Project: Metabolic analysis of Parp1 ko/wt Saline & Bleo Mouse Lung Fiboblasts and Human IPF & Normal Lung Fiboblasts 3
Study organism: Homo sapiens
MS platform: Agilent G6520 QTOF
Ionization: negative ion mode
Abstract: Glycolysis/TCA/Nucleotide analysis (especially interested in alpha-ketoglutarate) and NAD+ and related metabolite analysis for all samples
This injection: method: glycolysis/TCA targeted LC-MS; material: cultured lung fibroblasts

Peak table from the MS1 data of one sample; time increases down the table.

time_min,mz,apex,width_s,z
2.32,211.094,1.0e3,17,-
2.34,239.156,2.9e3,21,-
2.34,89.024,1.6e3,18,-
2.34,225.024,1.4e3,16,-
2.34,241.217,1.2e3,18,-
2.34,161.044,8.6e2,21,-
2.36,151.055,2.7e3,19,-
2.36,149.010,2.4e3,17,-
2.36,93.034,1.6e3,15,-
2.36,407.241,1.3e3,21,-
2.37,217.026,3.6e3,4,-
2.37,297.047,3.1e3,14,-
2.37,223.077,2.8e3,12,-
2.37,91.021,2.1e3,12,-
2.37,165.978,1.4e3,9,-
2.37,356.102,1.4e3,18,-
2.37,298.049,1.1e3,13,-
2.37,181.071,1.0e3,9,-
2.39,230.090,2.2e3,14,-
2.39,267.112,2.2e3,20,-
2.39,105.034,1.0e3,6,-
2.39,171.101,8.1e2,10,-
2.41,224.029,2.1e3,16,-
2.41,143.107,1.0e3,28,-
2.42,856.973,2.2e3,15,-
2.42,739.537,2.1e3,10,-
2.42,621.489,9.7e2,10,-
2.42,277.121,8.5e2,6,-
2.44,710.617,3.0e3,10,1
2.44,658.544,3.0e3,19,-
2.44,663.508,1.6e3,15,-
2.44,544.451,1.3e3,10,1
2.44,128.035,1.3e3,24,-
2.44,694.598,1.1e3,6,-
2.46,381.183,2.4e3,13,1
2.46,669.572,2.2e3,13,-
2.46,441.273,1.5e3,9,-
2.46,258.068,1.5e3,11,-
2.46,671.576,1.4e3,10,-
2.46,185.022,1.0e3,12,-
2.46,672.582,1.0e3,8,-
2.46,592.486,9.6e2,13,-
2.46,636.481,9.2e2,7,-
2.47,449.173,2.1e3,13,-
2.47,620.488,1.8e3,11,-
2.47,696.600,1.6e3,11,-
2.47,263.042,1.2e3,12,-
2.47,395.271,9.6e2,11,-
2.47,649.468,9.3e2,6,-
2.49,393.268,3.7e3,12,-
2.49,277.059,2.5e3,14,-
2.49,367.243,1.9e3,12,-
2.49,256.059,1.6e3,14,-
2.49,661.495,1.3e3,6,-
2.49,593.978,1.1e3,20,-
2.49,383.194,1.1e3,4,-
2.49,615.502,8.1e2,9,-
2.51,558.466,3.4e3,13,1
2.51,755.983,3.2e3,23,1
2.51,793.164,1.2e3,13,-
2.51,481.963,1.2e3,20,-
2.51,390.828,9.3e2,10,-
2.51,1036.063,9.2e2,70,-
2.51,645.131,8.9e2,10,-
2.51,601.659,8.9e2,9,-
2.51,602.663,8.4e2,12,-
2.52,606.476,1.6e3,14,-
2.52,719.149,1.2e3,11,1
2.54,1033.987,4.0e3,41,-
2.54,590.492,2.7e3,12,1
2.54,693.970,2.4e3,21,-
2.54,415.251,2.3e3,6,-
2.54,302.065,2.1e3,14,-
2.54,201.037,1.4e3,14,-
2.54,152.930,1.3e3,18,-
2.54,577.342,1.0e3,13,-
2.54,994.027,9.1e2,76,-
2.54,867.184,8.2e2,11,1
2.56,715.971,3.7e3,19,-
2.56,150.933,1.9e3,18,-
2.56,1046.007,1.7e3,40,-
2.56,176.991,1.2e3,23,-
2.57,116.927,1.7e3,13,-
2.57,116.971,1.4e3,79,-
2.57,795.165,1.1e3,12,-
2.57,265.059,1.0e3,7,-
2.57,794.166,9.3e2,13,-
2.59,691.974,2.5e3,83,-
2.59,603.958,1.6e3,26,-
2.59,757.978,1.4e3,16,-
2.59,840.006,1.3e3,18,-
2.59,334.055,1.1e3,14,-
2.59,935.961,1.1e3,8,-
2.61,558.331,3.9e3,7,1
2.61,1005.970,3.4e3,21,1
2.61,822.571,2.9e3,13,-
2.61,332.058,2.9e3,15,-
2.61,797.551,2.7e3,7,-
2.61,295.073,2.4e3,5,-
2.61,528.288,2.3e3,7,-
2.61,706.992,2.3e3,114,1
2.61,796.022,1.9e3,19,-
2.61,1008.003,1.8e3,46,1
2.61,357.930,1.7e3,16,-
2.61,129.018,1.7e3,12,-
2.61,978.977,1.6e3,49,-
2.61,205.033,1.5e3,12,-
2.61,884.005,1.3e3,25,-
2.61,469.944,9.7e2,29,-
2.61,1034.992,9.6e2,35,-
2.61,952.016,8.6e2,17,-
2.61,1010.018,8.2e2,15,-
2.62,389.289,2.3e3,4,-
2.62,264.159,1.6e3,6,-
2.62,502.270,9.6e2,4,-
2.62,143.106,8.5e2,13,-
2.64,578.342,3.5e3,6,-
2.64,480.307,3.5e3,8,-
2.64,864.573,3.1e3,9,1
2.64,610.539,2.2e3,7,-
2.64,241.087,2.1e3,13,-
2.64,594.509,1.8e3,7,-
2.64,227.071,1.6e3,9,-
2.64,445.187,1.5e3,7,-
2.64,233.154,1.4e3,7,-
2.64,757.558,1.1e3,14,-
2.64,606.350,1.1e3,10,-
2.64,687.548,1.0e3,6,-
2.64,508.339,9.2e2,7,-
2.64,852.601,8.6e2,9,-
2.64,850.596,8.0e2,5,-
2.64,624.558,7.9e2,10,-
2.66,812.524,3.8e3,10,1
2.66,356.101,3.0e3,11,-
2.66,526.313,2.2e3,7,-
2.66,365.137,2.0e3,13,-
2.66,828.586,1.8e3,15,-
2.66,836.522,1.5e3,7,-
2.66,826.578,1.4e3,8,-
2.66,335.126,1.2e3,14,-
2.66,835.515,1.1e3,5,-
2.66,568.362,1.0e3,6,-
2.66,849.618,8.4e2,10,-
2.66,557.336,8.4e2,7,-
2.67,810.514,4.0e3,8,1
2.67,846.622,3.7e3,15,-
2.67,296.081,2.1e3,10,-
2.67,150.002,1.4e3,6,-
2.67,808.604,1.4e3,6,-
2.67,830.597,1.0e3,10,-
2.67,211.077,1.0e3,6,-
2.67,873.688,7.9e2,9,-
2.69,135.045,2.0e3,12,-
2.69,481.312,9.7e2,8,-
2.69,709.646,8.4e2,6,-
2.72,329.246,1.4e3,17,-
2.72,1177.238,9.3e2,27,-
2.74,331.261,9.2e2,15,-
2.77,711.483,1.1e3,13,-
2.79,881.023,2.2e3,87,-
2.79,1036.634,8.3e2,8,1
2.81,395.149,3.1e3,11,1
2.81,1176.235,2.8e3,19,-
2.81,1012.629,2.1e3,9,1
2.81,436.282,1.1e3,17,-
2.81,1040.658,1.1e3,11,1
2.81,1038.642,9.5e2,9,1
2.81,1118.674,8.6e2,4,-
2.82,708.495,3.8e3,15,1
2.82,1103.730,2.7e3,8,1
2.82,822.591,2.6e3,14,1
2.82,1056.717,1.4e3,6,-
2.82,752.882,9.5e2,13,-
2.82,1036.623,9.3e2,7,1
2.84,290.109,3.2e3,13,-
2.84,1079.731,1.7e3,10,1
2.84,784.527,1.5e3,19,-
2.84,731.551,1.2e3,4,-
2.84,1077.713,1.0e3,9,1
2.84,271.097,9.9e2,11,-
2.86,966.582,2.6e3,14,1
2.86,797.572,2.3e3,12,-
2.86,1057.739,1.8e3,10,-
2.86,1055.731,1.6e3,11,-
2.86,990.596,1.4e3,9,1
2.86,994.612,1.1e3,14,-
2.86,828.575,1.0e3,43,-
2.86,668.465,9.7e2,13,-
2.86,1031.733,9.6e2,8,1
2.86,1029.708,9.4e2,11,1
2.87,686.484,3.0e3,12,-
2.87,660.474,1.1e3,10,-
2.87,670.480,9.5e2,15,-
2.87,239.068,8.4e2,16,-
2.87,668.471,8.3e2,11,-
2.87,646.480,8.0e2,19,-
2.89,1010.610,1.1e3,14,1
2.91,704.600,2.5e3,17,-
2.91,183.064,1.0e3,6,-
2.91,227.197,8.1e2,8,-
